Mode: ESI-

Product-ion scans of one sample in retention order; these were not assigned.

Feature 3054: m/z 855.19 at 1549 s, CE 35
806.87: 100; 808.10: 97; 786.55: 70; 809.87: 54; 808.97: 47; 835.20: 37; 719.65: 35; 836.01: 33; 741.22: 30; 795.09: 20
702.85: 20; 768.96: 17; 661.64: 16; 618.47: 16; 718.42: 15; 787.23: 14; 632.87: 13; 745.68: 13; 837.23: 12; 771.18: 11
525.88: 10; 763.81: 10; 699.26: 9; 301.11: 9; 467.02: 9; 785.13: 9; 696.94: 8; 693.27: 8

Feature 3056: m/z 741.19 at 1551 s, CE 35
300.02: 100; 609.07: 98; 301.02: 68; 591.16: 53; 271.06: 29; 610.00: 28; 475.12: 22; 343.12: 16; 592.17: 13; 299.29: 12
255.11: 12; 723.17: 10; 547.15: 9; 273.06: 6; 301.94: 6; 476.15: 6; 573.10: 6; 724.07: 5; 344.15: 4; 464.99: 4
325.05: 4; 355.04: 3; 229.14: 3; 697.09: 3; 651.26: 3; 283.11: 3; 595.07: 3; 272.08: 3

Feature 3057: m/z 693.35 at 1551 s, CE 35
529.27: 100; 530.25: 26; 571.18: 23; 572.22: 7; 531.27: 5; 407.37: 5; 583.41: 3; 555.14: 3; 365.30: 3; 675.31: 2
599.24: 2

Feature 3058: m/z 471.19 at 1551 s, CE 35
426.87: 100; 306.14: 43; 220.89: 29; 424.92: 23; 423.84: 22; 403.96: 19; 412.20: 16; 161.03: 16; 452.13: 11; 402.73: 10
283.21: 10; 413.02: 9; 306.91: 9; 385.07: 8; 316.27: 8; 453.72: 8; 350.08: 7; 401.84: 6; 414.89: 5; 333.98: 5
202.69: 5; 392.06: 5; 389.06: 5; 174.97: 4; 230.17: 4; 295.07: 4; 319.12: 4; 329.13: 4

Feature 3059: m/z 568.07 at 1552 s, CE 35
347.78: 100; 520.90: 32; 207.12: 17; 304.12: 12; 500.62: 11; 348.54: 10; 522.07: 9; 523.42: 8; 508.61: 6; 218.88: 5
522.73: 4; 498.72: 4; 499.78: 3; 322.96: 3; 549.06: 3; 510.84: 2; 433.03: 2

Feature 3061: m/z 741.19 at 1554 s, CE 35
300.03: 100; 609.02: 99; 301.08: 65; 591.06: 53; 610.14: 28; 270.95: 24; 475.07: 23; 343.14: 22; 723.07: 14; 254.99: 13
592.20: 11; 573.12: 10; 298.93: 7; 547.15: 5; 476.07: 5; 272.05: 5; 651.02: 4; 325.02: 4; 724.23: 4; 464.88: 4
302.13: 4; 342.43: 4; 373.00: 3; 228.90: 3; 242.65: 3; 344.09: 3; 281.02: 3; 693.88: 2

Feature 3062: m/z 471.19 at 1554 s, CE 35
426.87: 100; 220.82: 39; 306.17: 36; 424.22: 27; 426.06: 26; 402.64: 22; 424.98: 18; 401.76: 14; 427.87: 11; 307.20: 8
452.75: 8; 160.98: 7; 333.97: 7; 403.61: 6; 409.22: 6; 179.95: 6; 222.73: 6; 350.87: 6; 407.01: 5; 433.26: 5
333.07: 5; 207.09: 5; 435.59: 4; 408.21: 4; 434.27: 4; 149.10: 4; 413.06: 3; 288.95: 3

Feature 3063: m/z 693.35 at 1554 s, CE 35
529.21: 100; 530.25: 34; 571.31: 20; 572.25: 7; 599.23: 6; 407.31: 5; 555.28: 4; 365.33: 3; 531.28: 3; 625.04: 3
583.54: 2; 573.35: 2; 647.28: 2; 600.37: 2; 668.61: 2

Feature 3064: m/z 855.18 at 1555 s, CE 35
808.06: 100; 808.96: 96; 741.26: 85; 806.92: 69; 809.95: 18; 812.55: 15; 718.46: 14; 811.37: 12; 590.03: 11; 742.32: 11
785.77: 11; 269.87: 10; 531.10: 10; 787.58: 9; 763.02: 9; 726.56: 8; 526.75: 7; 717.53: 7; 781.23: 7; 636.64: 7
792.88: 7; 804.12: 7; 666.43: 6; 835.47: 5; 649.40: 5; 765.44: 5; 838.41: 5; 505.96: 5

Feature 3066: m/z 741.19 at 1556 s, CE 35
609.03: 100; 300.05: 93; 301.00: 60; 591.07: 47; 610.08: 23; 271.02: 19; 475.02: 18; 343.12: 16; 723.08: 14; 299.40: 13
592.19: 9; 255.08: 8; 302.04: 7; 724.06: 6; 547.12: 6; 476.07: 5; 573.02: 5; 325.17: 5; 372.95: 4; 273.01: 3
650.99: 3; 355.12: 3; 343.98: 2; 229.00: 2; 272.10: 2; 464.87: 2

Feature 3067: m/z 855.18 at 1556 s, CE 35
741.14: 100; 806.99: 80; 809.02: 66; 807.96: 58; 809.95: 26; 719.72: 12; 830.39: 11; 764.86: 8; 815.08: 7; 718.60: 6
762.91: 6; 835.80: 6; 717.44: 6; 839.18: 6; 634.11: 6; 820.16: 6; 786.47: 5; 764.00: 5; 613.20: 5; 838.09: 5
707.35: 5; 656.49: 5; 796.16: 5; 504.96: 4; 429.24: 4; 794.26: 4; 542.93: 3; 811.25: 3

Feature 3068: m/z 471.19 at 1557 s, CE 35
220.89: 100; 426.90: 52; 306.15: 28; 452.42: 20; 424.91: 19; 424.23: 15; 426.01: 13; 427.81: 13; 402.93: 10; 403.78: 9
380.98: 9; 453.42: 8; 412.69: 7; 160.88: 7; 384.30: 5; 342.92: 4; 275.31: 4; 401.87: 4; 437.10: 4; 304.33: 4
335.83: 4; 256.42: 4; 187.08: 4; 367.09: 3; 391.83: 3; 307.13: 3; 406.62: 3; 340.69: 2

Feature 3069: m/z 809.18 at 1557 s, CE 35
741.06: 100; 762.98: 40; 742.06: 3

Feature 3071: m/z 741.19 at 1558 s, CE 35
300.03: 100; 609.02: 75; 301.02: 67; 591.13: 51; 475.08: 27; 271.00: 25; 343.01: 21; 610.07: 21; 592.18: 15; 255.06: 14
723.10: 13; 298.97: 9; 302.03: 8; 573.07: 7; 546.92: 7; 273.14: 6; 325.04: 6; 476.12: 6; 372.86: 5; 724.20: 5
355.11: 4; 465.21: 4; 698.27: 4; 343.95: 3; 595.20: 3; 547.94: 3; 651.16: 3; 255.96: 3

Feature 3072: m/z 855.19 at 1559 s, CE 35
806.96: 100; 741.08: 81; 808.07: 49; 809.03: 35; 742.20: 23; 809.99: 8; 835.91: 6; 786.77: 5; 785.62: 4; 743.24: 4
787.72: 4; 693.02: 3; 763.19: 3; 815.12: 3; 797.04: 2; 416.21: 2; 738.72: 2

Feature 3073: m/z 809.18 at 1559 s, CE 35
741.07: 100; 762.97: 37

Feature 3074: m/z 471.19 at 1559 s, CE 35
220.89: 100; 427.07: 35; 426.22: 22; 160.99: 16; 424.92: 10; 449.96: 9; 306.23: 8; 385.03: 8; 412.07: 6; 428.18: 6
412.83: 6; 246.97: 6; 403.90: 6; 149.10: 6; 386.95: 5; 350.14: 5; 438.20: 5; 401.83: 4; 423.82: 4; 334.79: 3
316.92: 3; 303.96: 3; 436.23: 3; 402.59: 3; 179.22: 3; 329.16: 3; 253.64: 2; 330.57: 2

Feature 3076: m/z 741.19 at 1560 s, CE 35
300.05: 100; 609.05: 82; 300.98: 72; 591.10: 47; 610.16: 26; 270.95: 22; 474.93: 22; 343.03: 18; 723.01: 17; 592.08: 16
299.03: 11; 254.99: 11; 302.02: 7; 475.95: 6; 325.09: 5; 547.02: 5; 343.94: 5; 573.17: 4; 272.01: 4; 372.93: 4
465.22: 4; 724.12: 3; 548.17: 3; 651.13: 3; 273.17: 3; 367.06: 3; 355.17: 3; 697.17: 3

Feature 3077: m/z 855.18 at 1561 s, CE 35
806.99: 100; 741.05: 97; 808.03: 44; 809.09: 31; 742.02: 21; 743.15: 10; 785.16: 5; 810.21: 5; 763.15: 5; 786.01: 5
816.94: 4; 764.20: 3; 831.22: 3; 692.95: 2; 832.05: 2; 765.20: 2

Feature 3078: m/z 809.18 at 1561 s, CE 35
741.03: 100; 763.01: 39

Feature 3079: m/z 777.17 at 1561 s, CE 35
741.06: 100; 729.16: 13; 730.96: 11; 615.37: 10; 541.98: 9; 362.85: 8; 762.94: 7; 524.75: 6; 759.29: 5; 638.67: 5
730.27: 5; 765.17: 4; 754.90: 4; 735.33: 4; 365.05: 4; 766.20: 4; 714.78: 4; 762.30: 3; 687.28: 3; 752.07: 3
434.58: 3; 744.66: 3; 688.19: 3; 749.22: 3; 435.42: 3; 255.15: 3; 741.92: 3; 422.67: 3

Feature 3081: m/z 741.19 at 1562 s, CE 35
300.00: 100; 609.08: 77; 300.98: 48; 591.00: 37; 610.09: 28; 475.02: 21; 343.08: 19; 271.05: 19; 592.14: 11; 723.15: 11
255.03: 11; 273.00: 6; 476.14: 6; 299.14: 6; 325.08: 6; 271.99: 5; 302.07: 5; 229.03: 4; 650.95: 4; 547.21: 4
344.04: 4; 465.13: 3; 296.99: 3; 724.27: 3; 283.08: 3; 373.13: 2; 573.22: 2; 697.40: 2

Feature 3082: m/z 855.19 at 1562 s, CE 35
806.88: 100; 741.11: 90; 807.98: 34; 742.09: 21; 809.03: 16; 785.17: 5; 743.04: 5; 786.21: 4; 762.90: 3; 817.74: 3
765.01: 3; 763.93: 2

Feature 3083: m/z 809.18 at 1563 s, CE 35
741.11: 100; 763.02: 40

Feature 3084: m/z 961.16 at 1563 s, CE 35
741.08: 100; 914.83: 24; 912.88: 12; 913.97: 11; 751.63: 7; 752.77: 6; 741.95: 5; 903.66: 4; 875.13: 4; 599.18: 4
877.10: 4; 924.80: 3; 794.89: 3; 894.64: 3; 728.70: 3; 739.07: 3; 766.14: 3; 904.74: 3; 916.91: 3; 798.19: 3
790.39: 3; 660.32: 2; 802.92: 2; 909.89: 2; 917.94: 2

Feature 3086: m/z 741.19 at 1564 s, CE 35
299.97: 100; 609.09: 96; 300.94: 82; 591.09: 52; 610.08: 31; 342.97: 26; 475.05: 24; 270.99: 19; 723.20: 17; 592.09: 14
255.05: 11; 547.02: 11; 301.89: 9; 724.14: 9; 299.08: 6; 272.91: 6; 272.01: 6; 344.07: 5; 229.08: 5; 325.09: 5
573.01: 5; 373.14: 4; 243.01: 4; 611.14: 3; 697.09: 3; 465.39: 3; 476.17: 3; 631.09: 2

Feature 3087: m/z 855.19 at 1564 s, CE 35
806.92: 100; 741.05: 95; 807.89: 38; 742.10: 19; 809.01: 16; 743.04: 8; 763.13: 4; 765.07: 4; 764.03: 4; 810.16: 4
785.02: 3

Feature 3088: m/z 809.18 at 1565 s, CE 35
741.07: 100; 763.05: 40

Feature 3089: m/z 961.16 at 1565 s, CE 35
741.17: 100; 914.85: 58; 751.82: 37; 913.87: 34; 912.91: 12; 752.99: 12; 795.21: 11; 868.91: 8; 939.18: 8; 803.14: 8
924.78: 8; 710.87: 6; 905.94: 6; 812.86: 6; 820.87: 6; 867.96: 6; 812.19: 6; 811.15: 5; 898.87: 5; 763.10: 5
877.71: 5; 937.32: 5; 599.27: 5; 896.13: 5; 797.76: 4; 794.31: 4; 741.97: 4; 870.83: 4

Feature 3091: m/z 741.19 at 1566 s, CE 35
300.01: 100; 609.06: 91; 300.99: 49; 591.10: 45; 475.14: 22; 343.10: 21; 609.95: 21; 270.95: 20; 592.20: 12; 723.11: 10
255.08: 9; 299.02: 9; 325.05: 6; 724.05: 5; 547.03: 5; 373.03: 5; 302.09: 5; 573.13: 4; 272.07: 4; 273.12: 4
476.20: 3; 595.15: 3; 242.99: 2; 344.14: 2; 297.01: 2; 229.03: 2; 255.98: 2

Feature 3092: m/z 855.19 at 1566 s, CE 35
741.01: 100; 806.92: 99; 808.01: 41; 808.97: 19; 742.22: 17; 763.12: 6; 785.10: 5; 743.26: 4; 764.05: 3; 810.04: 3
786.10: 2

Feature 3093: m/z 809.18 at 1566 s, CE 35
741.11: 100; 763.00: 40

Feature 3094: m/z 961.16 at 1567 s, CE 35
740.99: 100; 914.91: 46; 913.79: 20; 751.80: 12; 599.37: 10; 912.22: 10; 912.83: 9; 739.09: 8; 850.39: 7; 752.66: 6
753.69: 6; 936.84: 5; 803.18: 5; 797.44: 5; 751.04: 5; 923.24: 5; 862.73: 5; 742.41: 5; 942.34: 4; 828.43: 4
842.54: 4; 794.32: 3; 916.33: 3; 763.15: 3; 695.06: 3; 739.83: 3; 927.20: 3; 741.75: 3

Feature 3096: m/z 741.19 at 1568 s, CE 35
300.05: 100; 609.01: 92; 301.01: 60; 591.09: 49; 610.01: 29; 475.02: 22; 270.93: 21; 343.13: 19; 255.10: 14; 723.00: 12
592.14: 8; 573.07: 8; 299.00: 7; 302.14: 6; 547.04: 6; 724.07: 6; 465.11: 6; 476.12: 5; 272.05: 5; 651.06: 5
697.03: 4; 325.17: 4; 344.18: 4; 373.07: 3; 355.20: 3; 366.79: 3; 426.92: 3; 596.09: 3

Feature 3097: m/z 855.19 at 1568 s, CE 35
741.18: 100; 806.99: 96; 808.02: 40; 809.04: 19; 742.15: 16; 763.07: 5; 743.11: 4; 764.15: 2; 764.92: 2; 785.20: 2
810.01: 2

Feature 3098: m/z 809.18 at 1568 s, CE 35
741.06: 100; 762.99: 43

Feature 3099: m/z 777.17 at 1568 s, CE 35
741.15: 100; 693.38: 18; 729.96: 12; 731.29: 10; 523.00: 10; 740.12: 9; 694.41: 9; 613.11: 8; 653.85: 7; 757.14: 7
464.43: 7; 707.67: 7; 362.92: 6; 655.06: 6; 728.82: 6; 364.94: 5; 363.93: 5; 732.19: 4; 697.51: 4; 708.95: 4
519.44: 4; 701.66: 4; 301.95: 4; 526.48: 4; 404.88: 3; 392.20: 3; 267.14: 3; 319.95: 3

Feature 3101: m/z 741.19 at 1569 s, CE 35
300.02: 100; 609.02: 93; 301.06: 57; 591.11: 39; 475.01: 29; 343.01: 20; 270.91: 20; 610.13: 17; 592.10: 12; 255.01: 11
723.11: 10; 299.04: 9; 273.14: 8; 325.01: 7; 547.02: 5; 724.02: 5; 302.10: 5; 573.13: 4; 355.07: 4; 367.25: 4
271.98: 4; 475.97: 3; 343.98: 3; 651.08: 3; 372.94: 3; 464.86: 3; 297.04: 3; 409.08: 3

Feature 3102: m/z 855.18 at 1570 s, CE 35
741.06: 100; 806.96: 80; 807.99: 35; 809.14: 31; 742.14: 13; 763.07: 4; 784.96: 4; 785.99: 4; 743.12: 3; 831.57: 2

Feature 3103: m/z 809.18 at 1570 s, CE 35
741.11: 100; 763.10: 37

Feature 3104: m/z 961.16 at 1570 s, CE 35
741.14: 100; 912.83: 17; 739.14: 16; 915.19: 14; 913.72: 13; 914.52: 13; 751.70: 12; 740.23: 11; 752.87: 6; 797.70: 5
794.91: 5; 599.30: 4; 742.06: 3; 504.80: 3; 772.28: 3; 945.02: 3; 753.67: 3; 794.04: 3; 866.59: 3; 544.85: 2
614.94: 2; 916.07: 2; 743.26: 2; 469.63: 2; 685.31: 2

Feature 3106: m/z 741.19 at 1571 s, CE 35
300.04: 100; 609.07: 89; 301.00: 57; 591.01: 45; 475.06: 26; 610.12: 25; 271.08: 22; 343.01: 21; 592.08: 16; 723.05: 12
255.07: 11; 299.01: 9; 547.20: 9; 325.04: 6; 573.03: 6; 302.04: 6; 373.01: 5; 476.11: 5; 344.02: 4; 355.05: 4
724.12: 3; 465.09: 3; 228.86: 3; 549.07: 3; 594.83: 3; 593.08: 3; 409.02: 2; 574.32: 2

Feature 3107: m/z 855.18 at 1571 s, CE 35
806.98: 100; 741.09: 93; 807.92: 34; 809.05: 33; 742.02: 14; 743.20: 9; 809.98: 7; 785.95: 5; 379.84: 4; 835.43: 4
830.29: 3; 784.91: 3; 764.22: 3; 816.91: 3; 718.34: 3; 787.49: 2; 763.02: 2; 756.92: 2

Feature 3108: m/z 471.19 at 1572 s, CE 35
220.89: 100; 160.91: 21; 426.94: 19; 424.93: 9; 424.16: 7; 402.85: 5; 263.11: 5; 142.96: 3; 306.54: 3; 380.62: 3
402.07: 3; 427.90: 3; 277.13: 2; 412.85: 2

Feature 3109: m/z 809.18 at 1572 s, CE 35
741.05: 100; 763.00: 40; 742.09: 3

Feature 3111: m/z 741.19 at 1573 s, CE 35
300.02: 100; 609.05: 80; 301.00: 43; 591.16: 42; 475.05: 21; 610.01: 21; 270.91: 19; 343.14: 18; 723.04: 10; 255.01: 9
592.15: 9; 298.98: 6; 355.12: 5; 573.12: 5; 272.98: 4; 476.11: 4; 465.13: 4; 547.24: 4; 724.19: 4; 255.91: 4
325.01: 4; 301.92: 3; 697.22: 3; 373.19: 3; 651.29: 2; 297.07: 2; 367.10: 2; 595.16: 2

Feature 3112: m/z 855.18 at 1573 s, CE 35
806.97: 100; 741.22: 79; 808.21: 68; 808.99: 41; 740.59: 18; 743.21: 16; 810.79: 12; 809.75: 11; 742.24: 9; 764.03: 9
784.49: 8; 834.70: 7; 786.67: 6; 773.03: 6; 738.83: 5; 503.33: 5; 481.15: 5; 779.26: 5; 672.08: 5; 718.96: 5
811.75: 5; 689.40: 5; 785.24: 4; 493.85: 4; 761.38: 4; 837.87: 4; 274.51: 4; 468.40: 4

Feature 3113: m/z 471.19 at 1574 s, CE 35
220.92: 100; 160.97: 15; 426.87: 12; 424.78: 10; 425.99: 7; 220.29: 7; 412.70: 4; 148.99: 3; 379.92: 3; 402.98: 2
251.01: 2; 402.12: 2; 429.18: 2; 262.70: 2

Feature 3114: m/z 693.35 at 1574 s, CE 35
529.27: 100; 530.23: 31; 571.24: 24; 572.25: 7; 407.29: 4; 583.23: 4; 365.25: 3; 531.31: 3

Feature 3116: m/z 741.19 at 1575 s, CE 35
299.92: 100; 609.02: 81; 301.01: 65; 591.06: 38; 474.98: 19; 609.98: 18; 271.07: 18; 343.08: 15; 592.17: 12; 255.05: 12
723.10: 10; 273.01: 6; 547.11: 6; 344.04: 5; 228.98: 5; 302.09: 5; 373.09: 4; 697.09: 4; 271.98: 4; 573.20: 4
325.03: 4; 476.09: 4; 723.98: 3; 595.12: 3; 355.11: 3; 650.97: 3; 367.15: 2

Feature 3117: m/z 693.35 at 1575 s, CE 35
529.27: 100; 530.21: 33; 571.25: 23; 572.26: 7; 407.33: 5; 583.27: 4; 531.34: 3; 365.31: 3; 675.34: 2
